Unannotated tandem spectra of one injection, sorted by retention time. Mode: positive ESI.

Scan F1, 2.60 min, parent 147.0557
# Mass  I
118.0404  6
129.0435  5
129.1391  11
147.0546  100

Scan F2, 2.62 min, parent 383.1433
# Mass  I
229.1139  19
259.1125  10
267.1274  21
270.0894  12
276.1924  10
302.1159  10
350.6994  11
381.1859  11
381.2105  11
383.1415  100

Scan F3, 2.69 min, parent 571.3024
# Mass  I
163.1044  12
192.0297  10
192.1026  10
213.1281  11
227.0621  10
261.0518  12
302.1274  11
435.2328  11
569.2993  15
571.3025  100

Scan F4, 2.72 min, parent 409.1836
# Mass  I
136.0783  3
230.1401  3
323.1956  3
349.1849  14
371.2223  2
407.1896  100
409.1836  44

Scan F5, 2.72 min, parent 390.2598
# Mass  I
89.0594  38
133.0856  36
177.1119  19
178.1154  3
221.1373  5
327.1996  4
371.2278  100
372.2316  25
373.2333  4
388.2544  18

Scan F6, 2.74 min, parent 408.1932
# Mass  I
323.1938  3
349.1827  54
350.1880  12
408.1925  100

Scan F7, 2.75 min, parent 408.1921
# Mass  I
136.0737  3
230.1357  3
349.1830  60
350.1882  10
351.1823  3
371.2202  3
408.1928  100

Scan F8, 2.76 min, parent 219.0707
# Mass  I
126.0414  6
133.0175  5
139.0542  25
146.0427  23
148.0562  9
161.0659  24
168.0541  26
190.0689  37
195.0574  6
219.0699  100

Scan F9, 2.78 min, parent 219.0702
# Mass  I
120.0880  5
139.0551  6
146.0417  30
156.0086  5
159.0517  6
161.0659  16
168.0562  16
181.0595  11
190.0671  15
219.0713  100

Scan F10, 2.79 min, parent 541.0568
# Mass  I
116.0263  2
156.0116  33
157.0153  4
271.0320  100
272.0334  14
273.0289  11

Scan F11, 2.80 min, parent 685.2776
# Mass  I
89.0593  11
133.0855  14
156.0116  6
177.1125  7
271.0315  5
415.2543  100
416.2567  20
417.2562  3

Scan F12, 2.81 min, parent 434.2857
# Mass  I
89.0595  38
133.0859  44
134.0891  3
177.1120  20
221.1384  6
327.2021  3
415.2538  100
416.2576  23
417.2596  5
432.2802  31

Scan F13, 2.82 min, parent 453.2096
# Mass  I
393.2101  13
394.2134  3
451.2149  100
453.2106  45

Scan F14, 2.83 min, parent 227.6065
# Mass  I
139.0517  15
145.0191  12
161.0663  29
163.0255  25
174.0678  9
181.0432  11
183.0770  24
189.0437  18
205.0927  100
207.0557  16

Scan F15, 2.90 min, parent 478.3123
# Mass  I
89.0594  45
133.0859  47
177.1121  27
221.1389  7
249.1185  4
265.1641  4
459.2799  100
460.2838  23
461.2860  5
476.3060  53

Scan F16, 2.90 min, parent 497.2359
# Mass  I
125.1003  1
137.0709  1
205.0981  1
331.0853  1
347.0832  1
459.1981  1
476.8507  1
495.1869  1
495.2440  1
497.2351  100

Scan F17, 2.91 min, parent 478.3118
# Mass  I
89.0595  46
133.0861  49
177.1122  25
221.1395  8
265.1649  4
415.2523  4
459.2800  100
460.2837  23
461.2846  5
476.3066  52

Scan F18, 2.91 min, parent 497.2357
# Mass  I
437.2366  11
495.2411  100
497.2361  70

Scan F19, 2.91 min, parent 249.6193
# Mass  I
145.0170  22
161.0665  24
163.0275  25
183.0783  30
189.0422  41
196.0874  20
205.0921  45
207.0535  47
227.1064  100
233.0692  42

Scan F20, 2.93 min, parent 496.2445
# Mass  I
437.2370  56
438.2406  12
496.2458  100

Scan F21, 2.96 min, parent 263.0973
# Mass  I
152.0600  11
155.0454  20
168.0581  13
174.0731  11
181.0629  22
183.0765  11
203.0739  20
225.0873  11
234.0943  17
263.0995  100

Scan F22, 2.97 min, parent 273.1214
# Mass  I
153.0959  7
163.0276  11
181.0389  4
184.0748  4
201.0755  5
207.0565  10
250.1240  5
271.0605  8
271.1308  20
273.1214  100

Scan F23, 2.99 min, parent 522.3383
# Mass  I
89.0597  42
133.0859  44
177.1121  19
221.1380  7
265.1645  4
503.3069  100
504.3092  23
505.3120  5
520.3332  86
522.3375  4

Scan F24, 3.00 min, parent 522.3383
# Mass  I
89.0595  37
133.0859  45
177.1119  21
221.1383  8
265.1644  4
503.3062  100
504.3094  22
505.3107  5
520.3326  94
522.3363  4

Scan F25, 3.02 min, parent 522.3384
# Mass  I
87.0433  4
89.0597  49
133.0861  50
177.1121  22
221.1377  7
503.3066  100
504.3101  21
505.3138  4
520.3327  86
522.3371  5

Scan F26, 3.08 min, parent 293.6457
# Mass  I
89.0600  18
163.0292  21
189.0447  34
196.0872  23
207.0541  47
233.0713  43
249.1196  45
251.0810  34
271.1324  100
277.0959  36

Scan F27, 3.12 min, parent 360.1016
# Mass  I
149.0714  84
168.0471  63
180.0664  36
181.0412  23
253.0984  28
283.1228  24
285.1255  25
316.1144  47
329.1109  43
360.0968  100

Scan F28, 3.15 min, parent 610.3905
# Mass  I
87.0438  2
89.0596  26
133.0860  28
177.1123  12
221.1379  3
591.3588  47
592.3622  13
593.3628  3
608.3852  100
610.3922  8

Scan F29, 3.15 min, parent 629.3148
# Mass  I
120.0851  1
131.0838  1
315.1542  1
315.6582  1
323.1423  1
375.1302  1
605.0908  1
607.2872  1
627.3285  3
629.3134  100

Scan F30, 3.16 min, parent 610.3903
# Mass  I
87.0434  3
89.0594  26
133.0859  31
177.1127  12
221.1381  3
591.3580  46
592.3621  13
593.3626  3
608.3857  100
610.3926  7

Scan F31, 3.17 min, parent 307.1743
# Mass  I
89.0599  99
122.0682  19
131.0653  13
133.0850  70
144.0765  76
166.0901  100
173.0722  17
177.1126  43
221.1398  17
283.1718  16

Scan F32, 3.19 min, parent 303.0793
# Mass  I
87.0474  12
124.0845  13
180.1027  20
199.0840  43
224.0914  17
226.1086  69
227.1119  20
270.0983  100
271.1023  23
303.0811  98

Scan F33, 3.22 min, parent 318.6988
# Mass  I
80.0547  17
89.0592  100
102.0675  28
111.0731  5
124.0810  22
133.0858  92
146.0933  13
155.1000  26
177.1126  49
221.1389  10

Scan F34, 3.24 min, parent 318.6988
# Mass  I
80.0547  22
89.0596  100
102.0676  20
124.0809  21
133.0858  88
146.0955  10
155.0988  27
177.1126  44
199.1243  6
221.1355  5

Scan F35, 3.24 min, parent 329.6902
# Mass  I
89.0593  100
133.0855  67
144.0774  94
162.0542  15
166.0902  55
177.1117  32
188.1015  37
221.1394  13
283.1732  15
311.1774  15

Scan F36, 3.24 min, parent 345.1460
# Mass  I
103.0385  7
223.0835  10
224.0986  7
225.1028  34
251.0794  33
257.1316  12
283.1130  8
301.1189  74
302.1231  10
345.1456  100

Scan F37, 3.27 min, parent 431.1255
# Mass  I
177.0029  6
311.1767  12
317.1345  5
333.1548  100
334.1602  12
339.6560  6
348.6592  6
351.1695  67
352.1719  12
362.6933  5

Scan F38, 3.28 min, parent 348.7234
# Mass  I
80.0546  11
89.0593  100
124.0817  11
133.0859  89
144.0766  11
155.0994  25
166.0907  23
177.1127  59
221.1378  21
340.2098  11

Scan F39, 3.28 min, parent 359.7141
# Mass  I
89.0591  100
133.0861  65
144.0768  49
166.0897  52
177.1106  33
188.1032  45
210.1172  21
251.0809  25
301.1169  18
351.2018  31

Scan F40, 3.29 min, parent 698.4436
# Mass  I
87.0447  5
89.0596  30
133.0857  30
177.1122  13
221.1386  3
679.4111  27
680.4166  7
681.4173  3
696.4376  100
698.4427  10

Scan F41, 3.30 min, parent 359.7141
# Mass  I
89.0596  100
133.0854  75
144.0780  54
166.0887  50
177.1130  24
185.0829  20
188.1037  72
210.1155  24
232.1279  22
351.2025  45

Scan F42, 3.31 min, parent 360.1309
# Mass  I
89.0600  20
133.0861  24
144.0780  16
166.0912  16
185.0823  100
186.0827  11
192.0648  19
341.1878  11
351.2024  17
360.1294  77

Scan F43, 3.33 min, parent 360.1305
# Mass  I
89.0597  100
102.0671  23
124.0799  35
133.0857  87
155.0993  25
177.1141  52
185.0828  56
192.0641  24
199.1246  20
360.1315  22

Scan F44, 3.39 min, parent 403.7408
# Mass  I
89.0596  88
133.0860  100
144.0790  23
166.0907  59
177.1131  36
188.1042  66
210.1176  31
232.1288  23
395.2248  53
395.7299  20

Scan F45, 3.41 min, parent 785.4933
# Mass  I
87.0425  15
89.0588  52
133.0849  53
177.1128  24
283.1761  12
417.8681  13
435.2643  14
767.4543  56
769.4792  17
785.4949  100

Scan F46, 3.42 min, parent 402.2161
# Mass  I
89.0606  69
133.0872  100
144.0768  54
173.0793  32
177.1112  43
188.1034  59
210.1133  27
232.1278  30
243.1530  30
395.2292  32

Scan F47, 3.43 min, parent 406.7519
# Mass  I
80.0540  12
89.0593  77
102.0667  38
124.0817  13
133.0854  100
146.0946  10
155.0982  30
177.1131  55
199.1225  15
221.1384  14

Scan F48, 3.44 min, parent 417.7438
# Mass  I
89.0591  100
133.0856  97
144.0778  34
166.0896  49
177.1137  50
180.1035  21
188.1038  37
210.1159  23
221.1376  23
232.1299  17

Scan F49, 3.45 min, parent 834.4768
# Mass  I
89.0616  5
196.2247  5
507.1503  5
513.1842  6
607.1725  5
713.9686  6
744.1406  5
830.5305  5
831.5199  7
834.4778  100

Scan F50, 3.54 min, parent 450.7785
# Mass  I
87.0438  18
89.0584  83
102.0672  17
133.0859  100
146.0927  13
155.0975  17
177.1113  25
193.0485  12
199.1242  34
237.0801  16

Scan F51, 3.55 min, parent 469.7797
# Mass  I
89.0610  50
111.1175  31
127.1112  74
133.0854  100
144.0785  34
166.0910  35
177.1129  65
210.1133  43
232.1304  31
461.2624  33

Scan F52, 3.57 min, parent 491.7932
# Mass  I
89.0596  62
133.0856  100
177.1122  54
188.1026  26
210.1186  34
232.1302  30
254.1463  38
483.2808  54
483.7861  36
491.7902  27

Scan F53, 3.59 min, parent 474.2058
# Mass  I
89.0587  96
133.0860  100
155.0969  25
162.0546  41
177.1137  80
193.0497  35
199.1265  24
221.1405  25
311.1702  60
474.2073  87

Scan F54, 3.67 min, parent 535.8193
# Mass  I
89.0594  95
133.0853  100
177.1135  44
193.0489  83
232.1308  41
254.1429  37
519.2428  43
527.3058  100
527.8120  32
535.8163  63

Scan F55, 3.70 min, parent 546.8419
# Mass  I
89.0604  100
124.0793  12
133.0854  89
144.0775  38
177.1105  74
188.1087  24
199.1271  21
221.1410  44
243.1539  26
545.2822  50

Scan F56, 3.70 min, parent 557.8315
# Mass  I
89.0601  100
133.0855  62
177.1138  52
188.1041  30
221.1283  23
232.1274  27
546.8448  33
549.3181  55
549.8206  50
557.8284  76

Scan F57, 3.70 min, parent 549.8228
# Mass  I
89.0591  100
131.0715  10
133.0851  68
134.0893  11
144.0769  18
155.0988  11
166.0917  14
177.1128  34
221.1384  19
265.1644  13

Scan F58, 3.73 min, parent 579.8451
# Mass  I
89.0577  53
133.0858  97
149.0223  42
177.1138  42
193.0470  93
276.1591  40
563.2727  43
571.3397  43
571.8378  48
579.8431  100

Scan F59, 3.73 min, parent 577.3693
# Mass  I
89.0590  67
102.0670  25
133.0848  100
144.0820  28
193.0499  92
254.1446  25
568.8580  32
571.3338  22
571.8283  23
575.3182  27

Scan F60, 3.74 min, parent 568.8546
# Mass  I
89.0599  100
103.0374  27
133.0860  70
155.1011  27
166.0889  26
177.1118  42
188.1020  16
221.1373  27
470.2862  24
567.3047  28

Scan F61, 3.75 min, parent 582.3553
# Mass  I
87.0427  21
89.0599  100
133.0854  98
155.1000  34
177.1122  80
199.1252  41
221.1414  68
243.1535  28
265.1621  26
579.8434  19

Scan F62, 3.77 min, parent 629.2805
# Mass  I
177.1158  4
193.0504  5
231.0182  4
244.9599  4
336.1206  5
626.3506  100
626.8544  69
627.2245  4
627.3552  22
629.2791  93

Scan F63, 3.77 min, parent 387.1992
# Mass  I
81.0700  7
84.0456  9
119.0197  9
133.0867  13
163.1269  7
164.1127  8
184.0033  9
251.0850  8
282.9376  7
387.1990  100

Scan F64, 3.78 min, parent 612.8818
# Mass  I
89.0598  98
117.0931  12
133.0853  100
177.1136  28
188.1024  17
221.1401  16
243.1494  16
276.1548  13
309.1974  16
611.3275  50

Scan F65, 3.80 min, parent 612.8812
# Mass  I
89.0582  85
133.0852  79
144.0782  23
177.1127  100
199.1241  27
210.1165  41
232.1306  22
243.1506  23
611.3286  58
612.8869  24

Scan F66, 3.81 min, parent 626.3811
# Mass  I
89.0594  19
133.0853  18
177.1111  16
199.1263  5
221.1399  10
265.1655  7
541.0137  5
623.0317  100
623.8752  5
624.0338  28

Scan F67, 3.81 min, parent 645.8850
# Mass  I
89.0591  36
133.0855  68
177.1154  31
232.1254  29
254.1401  30
635.3973  34
637.3770  57
643.9114  30
644.0104  29
645.8853  100

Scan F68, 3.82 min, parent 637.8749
# Mass  I
89.0600  79
133.0856  100
166.0913  25
177.1137  40
199.1250  17
210.1179  17
221.1393  18
276.1526  16
353.2167  19
634.9005  17

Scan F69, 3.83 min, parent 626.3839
# Mass  I
89.0590  10
133.0876  12
177.1100  5
221.1346  5
245.9345  5
478.9930  5
541.0060  8
622.0290  5
623.0316  100
624.0355  21

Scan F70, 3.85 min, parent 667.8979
# Mass  I
89.0591  20
133.0876  50
144.0777  22
177.1128  31
193.0500  24
221.1393  20
658.4041  16
659.3804  33
665.4229  33
667.8994  100

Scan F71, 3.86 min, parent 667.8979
# Mass  I
89.0585  81
133.0850  100
177.1125  43
221.1382  27
243.1508  22
265.1649  20
300.1214  17
659.3810  32
665.4164  25
667.8991  74

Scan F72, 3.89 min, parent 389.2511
# Mass  I
167.0755  5
194.1175  4
199.1236  8
243.1163  7
251.0829  8
269.0954  4
287.1035  8
345.1089  24
387.1523  5
389.2512  100

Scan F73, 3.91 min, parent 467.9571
# Mass  I
89.0593  53
102.0671  39
127.1113  20
133.0859  100
143.1052  22
155.0990  20
156.0748  26
177.1114  44
215.1261  27
466.2878  18

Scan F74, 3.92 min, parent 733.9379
# Mass  I
89.0585  47
124.0840  27
133.0842  59
144.0768  39
166.0927  27
177.1127  51
549.0339  29
718.3091  29
723.4467  32
733.9360  100

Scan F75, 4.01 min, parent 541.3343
# Mass  I
80.0538  19
89.0596  100
133.0858  62
166.0869  32
177.1118  37
188.1040  25
199.1228  19
210.1204  23
221.1383  43
232.1266  17

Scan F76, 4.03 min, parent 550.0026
# Mass  I
89.0596  55
124.0814  18
133.0856  100
146.0947  20
155.1001  30
168.1083  15
177.1127  45
199.1244  21
221.1405  22
243.1489  14

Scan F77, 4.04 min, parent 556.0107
# Mass  I
89.0594  88
102.0660  34
133.0856  71
144.0754  31
155.0996  46
166.0928  24
177.1118  100
199.1248  25
210.1181  40
221.1406  34

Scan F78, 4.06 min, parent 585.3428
# Mass  I
89.0598  92
133.0859  100
144.0754  39
166.0890  21
177.1138  61
215.1294  21
276.1586  25
343.1617  40
462.2069  30
579.6620  27

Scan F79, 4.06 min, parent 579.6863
# Mass  I
89.0596  52
124.0814  19
133.0871  100
146.0955  16
155.1000  24
175.0911  16
177.1119  91
199.1272  29
221.1370  50
265.1655  19

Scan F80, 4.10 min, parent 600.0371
# Mass  I
87.0423  26
89.0589  100
124.0814  29
133.0856  36
144.0780  21
177.1143  32
180.1056  22
199.1199  27
265.1591  24
503.3827  22

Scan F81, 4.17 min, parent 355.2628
# Mass  I
107.0829  10
120.0887  10
145.0985  8
147.1158  8
159.1182  10
213.1636  12
247.1699  27
259.1615  10
299.1979  12
355.2662  100

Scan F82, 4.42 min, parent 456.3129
# Mass  I
93.0118  13
110.0698  15
157.0816  16
201.1647  14
213.1695  14
341.2310  14
342.1548  13
414.2677  35
453.3154  50
456.3068  100

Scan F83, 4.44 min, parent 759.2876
# Mass  I
253.1350  26
295.1089  13
297.1232  35
339.1338  27
473.1593  13
583.2439  13
584.2653  14
625.2562  16
741.2859  26
759.2928  100

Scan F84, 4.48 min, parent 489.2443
# Mass  I
86.0978  14
157.0975  12
235.7973  13
308.2060  15
329.1688  18
357.2758  13
372.8208  12
373.1592  52
487.3146  26
489.2453  100

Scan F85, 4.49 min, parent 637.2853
# Mass  I
89.0592  40
133.0889  45
299.1472  19
300.1395  21
301.1527  88
329.1435  27
429.1680  21
430.1736  19
431.1846  49
637.2835  100

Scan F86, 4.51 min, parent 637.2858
# Mass  I
204.0893  24
285.1241  20
299.1384  50
301.1602  70
326.1292  25
328.1434  36
429.1625  59
431.1800  46
516.2247  22
637.2885  100

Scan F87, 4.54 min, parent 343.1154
# Mass  I
105.0596  7
133.0046  9
197.0255  7
227.0739  6
235.0254  7
246.9913  8
282.7970  7
341.0687  6
341.1938  11
343.1146  100

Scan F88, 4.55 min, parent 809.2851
# Mass  I
205.0940  8
255.1142  15
282.1466  7
283.1089  10
299.1382  93
300.1428  26
327.1325  10
432.9894  8
444.1801  9
809.2882  100

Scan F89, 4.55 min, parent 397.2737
# Mass  I
133.0275  10
179.1415  12
205.1008  9
263.1450  9
276.1347  9
280.1667  8
284.7046  11
357.2754  16
364.7484  12
397.2703  100

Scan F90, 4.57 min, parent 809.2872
# Mass  I
205.1058  12
217.0972  13
227.1173  16
255.1154  33
271.1492  16
299.1374  100
300.1424  22
301.1228  21
318.1283  15
809.2856  94

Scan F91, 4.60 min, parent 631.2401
# Mass  I
124.0817  13
133.0808  17
227.0816  24
239.0864  14
317.1532  23
345.1443  100
346.1494  14
357.2805  14
629.1969  15
631.2432  41

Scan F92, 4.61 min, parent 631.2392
# Mass  I
177.1098  16
241.0943  13
242.0981  14
345.1457  100
346.1468  44
347.1548  16
349.2127  11
360.1956  11
629.3873  12
631.2372  43

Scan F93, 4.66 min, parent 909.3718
# Mass  I
193.0469  10
215.0283  11
277.1698  10
386.2461  11
473.2095  12
754.8995  11
817.2240  9
890.6150  11
906.4232  13
909.3779  100

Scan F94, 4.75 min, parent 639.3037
# Mass  I
257.1232  8
301.1533  40
302.1588  12
328.1419  12
429.1695  28
430.1710  10
431.1798  25
516.2333  12
637.2837  11
639.3057  100

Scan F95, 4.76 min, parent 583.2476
# Mass  I
89.0627  9
198.1249  7
222.1177  8
239.1205  9
269.1266  11
297.1216  66
298.1279  7
299.1374  23
447.1734  7
583.2515  100

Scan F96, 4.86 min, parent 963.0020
# Mass  I
185.0444  19
331.1017  45
415.1200  13
427.1208  18
445.1323  42
500.2469  10
507.1329  100
508.1373  19
525.1489  12
963.0037  45

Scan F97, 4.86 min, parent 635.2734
# Mass  I
190.0861  6
257.1289  11
273.1617  11
299.1382  19
300.1438  8
301.1573  62
302.1556  8
429.1629  7
633.2576  28
635.2723  100

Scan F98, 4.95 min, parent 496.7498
# Mass  I
170.9972  9
175.1473  7
305.0177  19
451.0806  11
476.2216  8
476.7368  21
485.2428  100
485.7436  81
486.2453  26
487.2466  9

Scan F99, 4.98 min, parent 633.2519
# Mass  I
95.0855  10
205.1022  10
209.1102  10
299.1385  46
300.1433  17
301.1222  11
327.1357  13
429.1618  10
484.3183  10
633.2545  100

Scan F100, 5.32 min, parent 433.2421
# Mass  I
107.0866  4
119.0855  100
120.0897  11
135.0800  30
281.1370  24
405.1622  9
415.2121  25
416.2157  9
423.1736  7
428.1794  6

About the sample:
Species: Homo sapiens
Acquired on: maXis
Study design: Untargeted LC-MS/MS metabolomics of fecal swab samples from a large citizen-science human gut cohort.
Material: feces
Clinical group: unhealthy (not otherwise specified)
Extract: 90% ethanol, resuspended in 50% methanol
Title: AmericanGut3K dataset
